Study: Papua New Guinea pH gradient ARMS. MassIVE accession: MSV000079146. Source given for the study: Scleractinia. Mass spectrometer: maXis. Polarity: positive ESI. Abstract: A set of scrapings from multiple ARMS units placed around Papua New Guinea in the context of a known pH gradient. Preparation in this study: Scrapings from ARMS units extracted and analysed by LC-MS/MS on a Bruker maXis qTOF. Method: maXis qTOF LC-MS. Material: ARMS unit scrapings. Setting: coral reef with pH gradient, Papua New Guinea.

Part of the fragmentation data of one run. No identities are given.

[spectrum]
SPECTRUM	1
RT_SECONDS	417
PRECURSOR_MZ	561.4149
m/z abundance
101.0637 100
123.0434 67
128.9518 47
173.0778 49
188.0370 83
220.9322 54
224.0909 57
243.9366 58
288.9169 63
295.1655 48
301.1830 89
303.1861 70
304.9839 59
324.8549 53
341.8815 49
348.1770 47
365.2258 47
402.3441 52
405.2997 54
410.8679 64
416.3117 62
425.1374 59
425.2769 68
437.2042 51
456.2671 61
460.1993 53
479.2863 74
481.2787 61
484.2040 65
490.2796 56
491.2761 52
496.3044 53
502.2099 61
502.2679 53
504.2636 46
559.3240 77

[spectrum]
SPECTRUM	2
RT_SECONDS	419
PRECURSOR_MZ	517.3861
m/z abundance
115.0344 73
156.9632 70
158.9542 82
173.0777 77
178.0191 79
200.9441 73
208.1049 100
211.0957 59
219.2108 67
236.1387 64
255.1374 85
266.9018 65
312.1187 61
328.1164 59
345.1346 77
359.1956 74
359.2710 56
367.2404 52
371.2214 80
371.8698 53
376.1960 94
378.9069 56
379.1355 64
401.1472 56
409.0906 56
416.1937 59
443.0745 61
453.3213 67
470.0064 59
477.3134 67
485.5404 55
488.2016 70
501.1843 65
505.8064 64
515.2451 77
515.3671 65

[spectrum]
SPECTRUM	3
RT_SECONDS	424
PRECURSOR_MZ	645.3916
m/z abundance
73.9904 29
158.9568 28
200.9414 39
249.0799 24
251.1604 28
264.1551 30
288.9178 50
304.9047 27
310.9387 26
325.2281 29
355.2237 36
357.2033 100
358.2027 37
359.1883 32
373.1645 26
381.2779 24
387.2782 29
416.2458 58
441.1372 30
474.8516 25
500.3474 26
511.0256 27
554.3225 22
572.2856 27
572.3475 34
585.3511 90
586.3528 51
594.2454 32
598.1671 25
606.1029 23
607.0881 24
624.3126 24
639.3892 23
643.0794 30
643.3939 37
643.4346 25

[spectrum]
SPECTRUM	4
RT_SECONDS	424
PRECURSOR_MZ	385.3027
m/z abundance
105.0680 59
111.0419 100
117.0669 92
125.0249 69
131.0894 53
180.1499 78
189.1165 88
195.9901 71
243.0857 37
264.1227 92
308.1934 59
309.1794 71
320.2084 73
323.1533 58
323.1819 73
327.1475 64
338.2042 27
339.3691 86
341.1937 68
341.2415 100
370.3211 69
380.7845 34

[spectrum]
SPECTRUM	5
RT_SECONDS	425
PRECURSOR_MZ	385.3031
m/z abundance
121.1042 68
156.9286 92
195.1192 95
203.1339 72
217.0654 65
221.1484 70
227.0503 77
244.1172 67
251.1954 53
256.1083 48
264.1424 100
315.2246 45
324.3282 53
331.1522 37
339.1678 65
345.2055 73

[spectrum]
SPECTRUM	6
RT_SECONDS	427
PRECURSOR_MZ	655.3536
m/z abundance
135.1166 65
164.1244 50
171.1144 65
171.1665 50
200.9441 52
226.9506 65
269.1794 66
277.9417 58
287.1344 55
295.8840 59
301.8983 50
305.1472 73
311.2545 52
325.1778 59
378.2952 57
381.2389 53
386.1822 63
388.1990 56
396.2494 56
399.1806 64
403.2268 56
413.2838 62
413.9031 55
443.2506 72
453.3214 59
501.2893 64
502.3134 79
506.2946 65
519.1876 51
536.1941 58
588.2398 60
596.1389 55
597.3470 91
609.2672 62
653.3637 79
653.4264 100

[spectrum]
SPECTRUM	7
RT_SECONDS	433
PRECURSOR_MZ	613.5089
m/z abundance
137.1393 9
142.9349 7
155.1009 8
195.0942 7
226.9455 17
233.0939 9
262.9310 9
278.9086 8
297.2314 11
301.1870 7
302.2621 10
311.2555 15
314.2009 10
317.2102 7
318.2381 100
319.1879 17
319.2438 34
320.2161 7
322.2681 30
322.3529 7
323.2729 8
327.1949 7
329.2429 7
336.2471 16
336.8847 10
359.9965 9
367.1611 8
369.9005 8
371.2031 7
398.8991 9
419.2698 9
426.1482 7
491.2195 7
527.2782 7
611.3191 14
611.3677 8

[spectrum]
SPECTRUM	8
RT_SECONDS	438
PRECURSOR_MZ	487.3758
m/z abundance
132.9809 15
133.9189 14
184.0659 11
198.0913 13
207.0588 17
213.0554 21
219.0640 17
220.9335 20
254.1218 16
276.8584 14
297.1904 21
311.1920 14
311.2517 14
331.1561 21
347.8807 13
353.2242 18
358.2278 12
359.1465 21
365.1619 18
367.1936 100
368.2013 25
369.2043 13
371.1955 17
385.1707 17
385.2137 24
409.2889 15
419.1762 12
423.2363 18
423.2854 11
428.2997 16
439.1381 19
442.3177 13
465.2992 11
472.3145 20
484.2707 12
485.3105 13

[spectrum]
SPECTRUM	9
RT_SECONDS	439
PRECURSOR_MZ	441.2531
m/z abundance
124.9360 56
126.0664 71
132.9876 73
133.0978 89
142.9419 63
149.0227 70
168.9399 87
173.0726 70
182.1536 100
189.0373 87
195.1023 83
202.9948 81
241.8833 48
252.1835 62
255.1154 73
259.1909 83
261.9312 60
298.8941 70
299.2245 70
312.9529 86
319.1909 60
326.2448 44
337.2278 63
356.2186 57
380.1984 86
380.2877 89
395.2065 68
410.2672 81
417.1326 49
423.1865 68
437.9038 43
439.2459 94

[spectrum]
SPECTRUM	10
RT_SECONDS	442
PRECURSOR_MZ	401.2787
m/z abundance
129.0171 18
131.0060 31
133.0929 12
147.0321 11
149.0953 14
160.9197 13
168.0225 20
173.1246 5
178.9602 8
188.9110 13
189.1655 23
196.0761 12
197.1449 12
214.0289 13
221.1300 18
226.9417 11
237.1610 6
247.1014 5
262.9204 12
266.9112 9
273.1635 16
284.2578 15
285.1779 18
287.1214 16
294.3109 12
301.1065 5
302.2126 14
303.1129 11
323.8579 5
343.1922 16
359.2442 15
375.1657 14
399.2238 16
399.3035 100
399.4266 8
401.2758 42

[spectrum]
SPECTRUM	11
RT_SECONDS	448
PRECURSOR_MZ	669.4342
m/z abundance
95.0868 10
131.0873 6
157.1031 6
164.1526 5
189.1593 6
199.1439 9
211.1335 5
221.1424 6
264.1197 6
267.2046 5
270.1864 5
270.2387 5
270.3107 6
287.2325 5
303.2302 8
325.1700 6
337.2681 7
341.1756 10
347.1946 100
348.1958 25
351.2644 6
355.1115 5
362.1253 6
365.1542 6
378.2917 5
390.0918 7
409.1676 5
413.2073 5
460.3833 5
497.2719 7
594.3478 5
611.3525 5
637.3745 5
665.3926 5
666.3926 19
667.4021 9

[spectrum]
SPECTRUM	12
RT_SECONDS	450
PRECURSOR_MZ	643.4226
m/z abundance
147.1144 3
191.1446 5
195.1412 4
206.1202 3
207.0928 4
226.1543 4
226.9422 4
227.1311 3
235.1002 3
238.9055 5
251.1636 4
267.2109 4
289.1378 4
317.1779 5
325.2031 8
326.2055 4
326.2842 4
331.1446 4
337.2697 7
339.1712 6
341.1771 100
341.3445 4
342.1810 32
343.1758 17
345.1719 6
347.1981 12
352.8197 4
358.1706 4
359.1831 8
407.2855 3
460.0628 4
462.3109 3
557.3443 4
577.2048 4
604.3306 4
641.3569 5

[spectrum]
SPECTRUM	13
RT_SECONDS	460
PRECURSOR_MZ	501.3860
m/z abundance
144.0986 49
158.9623 100
160.9710 59
210.9258 55
225.1176 50
239.9656 54
251.0981 35
284.1920 59
294.6913 78
301.0837 56
304.2206 33
304.9153 58
307.1470 42
308.2956 52
323.1900 25
343.2049 36
347.1984 42
350.9018 50
351.1367 48
353.1572 45
359.2912 33
367.2875 51
368.2836 40
369.1664 33
383.2128 54
385.1399 27
409.2812 47
411.3050 52
431.3039 52
455.3336 40
457.2595 43
459.3259 45
461.3157 55
494.0871 31
499.2810 35
499.3299 84

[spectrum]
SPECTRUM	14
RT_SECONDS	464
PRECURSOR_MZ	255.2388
m/z abundance
91.0539 43
93.0699 51
94.0738 19
95.0867 55
96.0891 20
97.0643 42
97.1015 24
98.1010 20
98.9702 13
105.0688 21
107.0843 100
109.0984 29
110.1047 16
110.9793 22
111.0798 28
115.0753 13
115.1138 24
119.0844 26
121.0997 43
122.1007 16
125.0955 13
125.1343 16
126.9665 15
135.1152 23
136.0880 15
136.1159 20
136.9507 17
139.1088 34
143.1398 16
149.1297 18
153.1242 16
163.1549 13
174.9001 11
177.1472 12
178.1791 17
198.0998 19

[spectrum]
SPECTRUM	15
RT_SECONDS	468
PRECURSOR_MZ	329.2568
m/z abundance
91.0531 20
95.0866 17
105.0690 36
107.0860 17
108.9982 17
109.1022 17
119.0848 17
121.1009 29
129.0511 19
129.0677 31
130.0841 20
131.0830 100
133.1018 17
135.1165 18
145.1007 28
147.1156 18
155.0863 21
158.1040 20
159.1138 55
161.0966 34
161.1306 32
183.1135 17
185.1022 24
185.1265 17
187.1441 29
189.1656 19
193.1167 17
195.1382 17
199.1087 17
201.1161 17
217.0502 18
227.1733 17
241.1977 20
245.1657 18
269.2249 17
293.2237 26

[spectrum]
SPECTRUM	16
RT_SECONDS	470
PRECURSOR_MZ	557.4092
m/z abundance
158.9616 19
186.9168 19
200.9524 20
220.0955 25
247.1234 24
265.9741 17
287.1934 44
287.2352 16
299.1895 18
300.2956 16
329.1335 18
343.1591 17
349.2172 18
356.8943 24
357.1463 17
358.9049 15
391.2711 18
409.1506 17
424.1648 20
443.3130 19
444.3094 19
473.3256 17
474.8422 17
475.2500 21
495.3485 15
495.3776 19
510.2801 20
525.3636 100
526.3655 35
527.3830 41
528.3821 22
529.3884 23
529.9763 16
531.2324 16
552.5754 16
555.2727 26

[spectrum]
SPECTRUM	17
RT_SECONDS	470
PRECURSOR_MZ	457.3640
m/z abundance
123.0786 64
145.0695 93
207.1268 76
217.1030 76
224.9196 90
237.1366 63
257.1471 68
259.1648 75
280.1623 100
285.1847 68
287.8258 29
293.1512 59
293.1785 97
295.1891 80
295.8460 34
299.1930 58
316.9010 81
355.0919 47
365.1302 49
371.2633 88
385.3374 73
393.2103 80
414.1375 76
419.2971 53
435.1628 61
454.3215 75
455.3147 78

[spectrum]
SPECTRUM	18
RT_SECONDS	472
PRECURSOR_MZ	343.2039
m/z abundance
88.8771 58
105.0009 100
105.0315 58
105.0702 73
110.9732 72
117.0650 59
119.0110 60
123.1166 89
128.0114 65
129.9892 63
133.0314 69
149.0935 64
161.0971 83
165.1616 68
166.0349 70
169.1084 67
171.1096 59
177.0464 67
179.0621 61
185.0429 68
199.0280 66
201.0962 67
202.1681 69
205.0590 63
215.1172 74
217.0463 76
227.0626 68
231.1020 67
235.0946 70
245.1416 66
254.0838 61
265.1586 74
273.1258 68
318.2037 60
323.1576 64
341.2827 77

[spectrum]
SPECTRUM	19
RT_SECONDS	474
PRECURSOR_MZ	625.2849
m/z abundance
142.9397 17
172.1394 16
200.9468 41
226.9575 30
265.1754 17
327.2381 15
343.2008 31
350.2118 23
365.2098 17
382.0950 16
394.2422 17
420.2403 20
452.2001 17
468.3650 29
476.2628 18
492.2757 17
493.2627 32
507.3260 16
521.2634 23
522.2528 28
523.2825 30
533.2083 16
538.2548 100
539.2601 42
563.1912 16
564.3773 16
565.2491 70
566.2455 40
567.2543 26
581.2740 47
584.2991 19
585.1943 22
595.2074 18
607.2665 45
623.2250 18
623.2629 22

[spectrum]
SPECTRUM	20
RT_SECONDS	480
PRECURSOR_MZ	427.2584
m/z abundance
107.9664 14
126.8948 10
145.1013 18
147.1124 23
158.9598 11
171.0057 17
177.0466 7
187.9912 14
189.0175 17
190.0132 17
199.9445 13
203.1485 14
209.0197 19
221.9339 15
227.0328 11
227.0568 7
234.1528 17
257.2184 15
274.1829 10
291.1829 12
298.8020 14
301.1480 15
302.1380 16
311.0836 13
319.1988 19
322.2784 14
341.1690 20
357.2495 21
358.2470 20
363.1684 11
369.2133 31
370.2074 13
385.2884 16
403.1922 12
424.6916 13
425.2865 100

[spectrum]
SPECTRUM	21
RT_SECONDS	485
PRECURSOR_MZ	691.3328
m/z abundance
113.1279 84
200.9545 100
211.0152 63
217.1095 42
226.9564 57
243.1419 47
265.9602 52
300.1275 56
301.2076 42
329.1814 56
333.2780 53
336.9212 50
352.2932 48
357.1925 47
373.2496 42
418.9194 46
432.2668 49
439.9056 49
462.8337 41
566.8196 45
601.1067 46
610.1528 43
615.1429 47
615.2367 44
621.3632 43
623.2798 53
626.2744 48
627.3954 47
633.1563 57
642.1218 60
642.1622 53
643.1207 43
674.1473 48
675.1617 80
688.4586 49
689.5138 42

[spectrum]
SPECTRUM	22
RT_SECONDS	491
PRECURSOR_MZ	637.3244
m/z abundance
200.9530 4
226.9500 8
262.9278 5
317.3095 5
323.2826 5
333.2708 5
337.0166 7
363.2209 7
369.2182 6
371.1767 6
393.0844 18
411.1147 5
411.2479 5
446.8959 5
479.2448 11
493.2659 7
503.2148 4
523.2216 5
525.1799 21
525.2328 7
526.1843 7
527.2033 8
532.3034 5
547.2473 5
551.8194 5
552.1747 6
552.2729 50
553.2796 10
579.2462 6
581.2424 100
582.2479 39
583.2491 7
585.1057 4
607.2559 9
608.2690 4
635.2558 4

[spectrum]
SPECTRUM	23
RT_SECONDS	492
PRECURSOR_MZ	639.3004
m/z abundance
200.9530 12
226.9503 11
239.9653 10
255.1062 10
258.2181 14
281.1267 10
293.2237 15
333.1982 10
360.2420 12
362.9214 14
363.2281 12
427.8878 12
493.2463 10
517.3129 10
525.1824 11
526.1796 11
548.2380 11
552.2757 100
553.2767 19
554.2772 16
554.3141 10
555.1578 11
559.3391 12
561.2423 12
576.2068 11
579.2496 36
581.2426 20
582.2407 18
582.2901 13
584.2799 11
584.4194 10
607.2533 29
608.2700 12
636.2684 12
637.3009 14
637.3583 11

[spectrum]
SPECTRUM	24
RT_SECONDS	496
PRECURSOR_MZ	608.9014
m/z abundance
157.1086 57
158.9639 53
161.0141 41
200.9560 100
203.1034 40
226.9551 87
241.1389 58
266.1071 52
283.1063 35
336.9279 98
337.1962 40
337.9407 49
338.0336 32
354.9364 29
369.1898 46
404.9115 62
405.9066 40
435.2939 56
463.2205 42
474.1686 32
475.2028 29
475.2613 32
477.2940 37
511.4058 48
513.3519 44
543.1403 44
545.1974 32
548.2351 44
550.2511 33
554.5217 31
563.3439 74
564.1324 38
573.8459 52
575.8930 31
607.2540 65
607.3997 43

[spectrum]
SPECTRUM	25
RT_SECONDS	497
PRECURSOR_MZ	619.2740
m/z abundance
214.9715 34
219.1645 23
226.9489 26
236.9140 28
281.0571 22
283.1329 26
288.8545 22
288.9256 32
289.1455 27
339.2338 26
354.2166 27
378.9239 22
403.3082 22
445.3077 26
483.2077 22
484.2276 31
500.2303 43
503.3407 26
504.1313 23
514.2402 23
525.1934 22
527.2222 24
541.2079 22
541.2403 22
543.2070 36
545.2165 100
546.2488 44
547.2745 37
557.2944 25
558.2356 44
560.2407 60
561.2407 35
573.4117 24
575.2684 24
617.2338 76
617.4434 29

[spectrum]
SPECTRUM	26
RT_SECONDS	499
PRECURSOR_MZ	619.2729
m/z abundance
122.1032 15
131.0947 26
132.9905 14
164.9192 14
207.0308 17
240.2313 16
247.2064 16
262.1064 20
269.1744 16
301.2123 100
302.2182 25
303.9333 14
311.0070 13
333.2538 22
339.2755 15
351.1934 15
351.2494 14
356.2991 16
360.2247 19
362.9416 15
363.1767 13
501.3610 14
503.3070 31
519.2720 13
543.2038 17
545.2313 38
547.2554 16
553.6555 17
555.2161 15
557.5492 17
558.2420 17
559.1904 14
560.2410 19
571.4874 25
617.3635 17
617.5108 15

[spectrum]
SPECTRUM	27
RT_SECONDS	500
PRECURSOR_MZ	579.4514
m/z abundance
110.1092 12
146.9946 11
153.0913 12
158.9578 12
174.9508 13
176.1162 11
184.8803 12
195.1157 12
200.9554 13
226.9435 9
235.1505 12
236.9239 8
237.1231 11
237.1598 9
251.1746 12
263.1711 9
263.2001 13
299.1918 14
301.1676 13
301.2097 100
302.2075 23
302.2531 8
303.2054 9
305.9075 9
313.1801 8
319.2308 18
329.2155 9
384.2823 12
404.8976 8
447.3103 6
459.1482 10
477.1080 7
496.3208 10
516.4058 8
521.3381 11
537.3687 8

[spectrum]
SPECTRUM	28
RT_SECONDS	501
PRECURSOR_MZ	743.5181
m/z abundance
158.9625 27
168.0802 33
200.9500 75
200.9788 47
221.1727 45
226.9460 27
268.9455 38
274.1798 30
302.2144 29
336.9236 100
337.9384 39
351.2303 34
362.9260 40
364.2238 27
372.9045 43
385.2613 31
399.2220 39
404.9121 73
466.8872 32
472.8951 28
499.2815 43
509.3149 47
541.1476 32
545.5784 46
556.8532 33
595.7138 27
610.3165 32
634.8616 37
637.3965 32
657.1940 27
661.4150 42
673.5599 32
681.3091 26
706.4457 29
722.8373 27
739.5252 40

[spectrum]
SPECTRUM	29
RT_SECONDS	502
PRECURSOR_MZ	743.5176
m/z abundance
100.9459 45
158.9632 38
189.9937 38
200.9517 38
201.8003 22
226.9489 35
227.9541 39
242.9403 45
270.9789 42
301.2112 38
336.9272 100
362.9138 28
378.2418 38
389.2357 20
404.9208 41
417.9262 39
425.3270 25
435.1725 25
447.8937 25
472.9115 62
473.3141 19
474.1718 32
537.1219 35
539.2134 28
597.8665 25
603.5784 45
613.4413 18
627.9042 24
650.8815 25
653.1378 22
660.8253 28
677.5105 25
679.3507 23
699.3949 29
724.4581 35
741.4083 21

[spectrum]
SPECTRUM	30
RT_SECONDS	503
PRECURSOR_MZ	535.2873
m/z abundance
158.9643 52
181.0378 44
226.9541 45
243.1198 57
262.9251 53
265.0971 58
290.1640 42
321.2349 69
328.2246 51
337.1727 56
353.2945 43
381.1184 48
408.9539 41
411.2471 42
421.2519 44
435.2607 59
447.2233 48
448.2527 43
467.1675 38
473.3131 42
475.2809 41
475.3763 49
482.0080 50
492.5472 45
493.2940 60
500.2137 38
506.2901 44
507.2130 51
507.2663 88
507.2845 45
508.2814 60
515.2397 100
517.2572 40
533.2558 70
533.4280 51
533.4647 51

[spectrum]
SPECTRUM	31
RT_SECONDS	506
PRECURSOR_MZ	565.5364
m/z abundance
95.0858 35
109.1000 18
121.1009 19
123.1165 15
123.1383 18
125.0938 27
127.1051 15
135.1154 42
136.1248 17
138.1382 16
139.1083 33
149.1369 29
151.1461 17
163.1453 31
167.1457 17
171.1455 20
177.1588 37
179.1756 15
192.1775 20
199.2002 15
211.2083 15
226.9528 38
227.9564 16
247.2392 56
248.2416 26
265.2484 100
266.2473 33
327.2140 17
341.2337 18
437.1996 16
483.2055 17
529.5596 16
547.4366 19
547.5055 17
563.2410 16
563.3525 16

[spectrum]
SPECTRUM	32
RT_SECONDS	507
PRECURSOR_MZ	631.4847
m/z abundance
137.0971 4
145.1008 5
158.9693 5
200.9582 4
207.1385 5
226.8611 4
226.9496 15
262.2565 4
266.9116 5
288.9213 5
294.9364 6
305.1646 4
305.2098 6
306.2398 3
323.2413 3
327.2256 100
328.2276 21
329.2378 9
330.3771 4
337.1947 3
341.2010 7
347.2270 4
347.2789 3
349.2622 4
356.9211 4
357.2144 5
357.2408 3
358.2157 4
500.2315 3
532.2748 4
537.2314 3
610.4713 4
611.4896 4
620.0184 3
628.4541 4
629.4437 5

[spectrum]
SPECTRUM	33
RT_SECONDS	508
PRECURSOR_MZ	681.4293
m/z abundance
129.0986 53
129.9865 43
158.9566 48
187.1484 43
197.1255 57
203.0116 43
219.1017 65
226.9479 44
267.1130 41
306.8947 52
316.2106 51
327.2275 79
362.9204 71
365.3205 50
369.2032 53
389.2032 46
410.8675 62
435.2542 49
437.1747 41
449.2645 45
458.2029 61
468.2991 46
480.2091 41
527.3093 100
529.3353 53
530.3385 50
570.4629 41
589.3404 43
603.4104 48
619.3901 52
621.3687 64
624.2722 45
650.9202 50
663.3582 62
678.4505 41
679.4457 59

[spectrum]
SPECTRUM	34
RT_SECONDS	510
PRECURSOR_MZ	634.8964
m/z abundance
153.0583 13
158.9647 13
200.9414 5
216.9215 7
224.1446 15
226.9492 100
228.9558 16
277.1296 13
277.1726 15
286.8985 14
306.0902 9
310.1111 12
327.2484 13
332.9362 12
335.1842 17
340.1946 12
352.2480 14
357.2108 10
362.9201 12
368.8367 13
383.3287 21
383.4651 5
430.1214 13
439.2792 6
450.8208 11
463.2015 14
463.3771 10
498.8083 5
519.3375 9
556.3018 7
566.2883 10
573.2478 16
592.2969 9
632.4196 15
632.4822 23
633.1555 11

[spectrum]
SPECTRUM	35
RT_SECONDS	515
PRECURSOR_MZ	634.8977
m/z abundance
106.9657 18
129.9915 20
142.9350 16
158.9632 20
164.9161 14
220.1701 18
226.9503 100
227.9511 14
228.9528 12
243.9558 27
255.2017 14
294.9327 30
295.1046 12
318.2037 21
327.2201 14
336.9141 13
341.3636 18
349.2147 12
355.2319 14
357.2077 19
362.9220 45
365.1049 14
367.1651 17
386.2418 19
405.8817 14
425.9019 14
461.2469 14
462.2134 17
515.3143 22
517.3674 17
546.4564 21
551.2588 16
552.2639 11
597.2390 18
602.4692 11
602.5083 12

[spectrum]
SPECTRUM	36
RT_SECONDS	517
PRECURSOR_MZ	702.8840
m/z abundance
117.0924 14
158.9640 15
192.1497 12
200.9409 9
226.9498 100
228.9578 11
238.9418 14
289.1337 9
294.9343 21
299.2030 13
327.9067 11
345.0305 11
352.9010 10
361.9575 20
362.9297 17
385.2316 11
430.9173 14
431.9342 15
434.8427 13
451.8513 8
453.2061 8
494.1862 9
496.2013 14
498.9182 8
505.8995 13
521.2155 12
529.2796 12
569.3599 14
588.0986 11
623.2424 10
635.3091 12
637.2670 10
650.8685 8
668.4365 12
695.1982 9
699.9815 14

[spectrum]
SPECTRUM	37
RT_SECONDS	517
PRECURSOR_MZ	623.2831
m/z abundance
114.0608 13
158.9590 9
159.0091 12
164.9179 11
177.0935 11
200.9471 22
261.0969 8
265.2424 12
265.9641 10
274.1518 8
329.2415 9
336.9418 11
339.0347 9
353.2563 9
353.9187 9
354.2445 8
422.2851 9
441.0735 8
446.8941 10
466.1519 8
502.2360 10
503.3050 14
504.3268 9
506.4995 8
529.3286 18
538.3426 7
545.2469 11
547.3475 9
553.2908 9
564.2622 12
591.2350 8
605.2819 17
617.7100 8
620.9590 8
621.2685 18
621.3889 100

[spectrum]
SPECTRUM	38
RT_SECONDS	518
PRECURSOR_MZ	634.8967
m/z abundance
140.9543 13
157.0974 10
158.9616 20
159.9691 15
193.1826 12
216.9119 7
226.9457 100
227.2562 5
227.9534 11
247.1260 9
265.0995 11
288.9100 7
294.9423 9
328.0181 9
330.2892 14
331.2013 13
362.9295 14
368.8773 10
398.2652 15
422.3009 17
430.8961 9
458.8836 11
461.3554 6
466.8735 11
478.2952 12
502.2795 12
507.2785 8
514.9364 11
515.3068 16
516.3193 6
517.4233 17
525.1799 6
564.3839 8
578.3124 10
589.3486 11
632.4172 11

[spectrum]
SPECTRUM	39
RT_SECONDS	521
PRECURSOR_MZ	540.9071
m/z abundance
129.9833 6
135.0796 7
153.0435 8
158.9694 7
169.0899 9
198.9742 7
200.9505 100
268.8825 5
290.1336 5
336.9317 9
362.9170 8
378.8994 6
397.9411 11
479.3901 10
486.8090 12
538.6026 3
539.2632 8

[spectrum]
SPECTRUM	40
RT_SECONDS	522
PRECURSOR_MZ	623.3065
m/z abundance
145.1012 17
158.9633 16
164.9135 14
200.9523 30
216.9250 15
226.9506 43
243.7351 15
264.1329 16
280.8941 15
312.2953 13
336.9234 25
353.2313 15
385.2527 16
418.8747 13
474.2455 13
477.2625 15
501.3192 13
503.3189 23
519.2204 16
535.2232 14
535.2715 13
537.8509 13
545.2586 89
546.2489 43
563.2433 13
573.2389 20
576.2355 14
592.2446 15
596.2908 20
605.2746 100
605.3448 14
606.2807 46
607.2961 25
620.8873 18
620.9326 15
621.4726 14
